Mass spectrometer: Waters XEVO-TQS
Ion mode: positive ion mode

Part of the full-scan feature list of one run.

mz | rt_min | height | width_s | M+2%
95.380 | 5.33 | 4.4e6 | 26 | -
432.495 | 5.33 | 4.0e6 | 14 | -
432.559 | 5.33 | 3.9e6 | 13 | -
85.011 | 5.33 | 3.6e6 | 25 | -
148.056 | 5.33 | 3.3e6 | 12 | -
431.983 | 5.35 | 1.1e7 | 14 | -
431.855 | 5.35 | 1.0e7 | 16 | -
316.645 | 5.35 | 6.7e6 | 6 | -
316.965 | 5.35 | 5.9e6 | 4 | -
317.029 | 5.35 | 5.7e6 | 5 | -
129.942 | 5.35 | 4.7e6 | 74 | -
317.349 | 5.35 | 4.2e6 | 4 | -
141.783 | 5.35 | 4.1e6 | 12 | -
56.080 | 5.35 | 3.7e6 | 16 | -
111.381 | 5.35 | 3.7e6 | 29 | -
149.784 | 5.35 | 3.3e6 | 9 | -
144.408 | 5.35 | 3.3e6 | 14 | -
125.654 | 5.35 | 2.7e6 | 8 | -
316.901 | 5.36 | 7.4e6 | 4 | -
317.093 | 5.36 | 6.5e6 | 4 | -
316.709 | 5.36 | 6.4e6 | 4 | -
316.581 | 5.36 | 5.6e6 | 4 | -
316.837 | 5.36 | 5.3e6 | 4 | -
282.787 | 5.36 | 4.4e6 | 10 | -
194.204 | 5.36 | 4.2e6 | 14 | -
126.102 | 5.36 | 4.1e6 | 15 | -
144.472 | 5.36 | 3.4e6 | 13 | -
177.114 | 5.36 | 2.8e6 | 5 | -
316.517 | 5.38 | 8.0e6 | 6 | -
96.276 | 5.38 | 5.3e6 | 75 | -
140.887 | 5.38 | 4.6e6 | 11 | -
142.679 | 5.38 | 4.5e6 | 22 | -
96.596 | 5.38 | 4.3e6 | 18 | -
143.127 | 5.38 | 4.2e6 | 12 | -
166.105 | 5.38 | 4.0e6 | 20 | -
282.851 | 5.38 | 4.0e6 | 14 | -
160.601 | 5.38 | 3.5e6 | 13 | -
300.836 | 5.38 | 3.4e6 | 14 | -
117.973 | 5.38 | 3.4e6 | 13 | -
282.915 | 5.38 | 3.3e6 | 8 | -
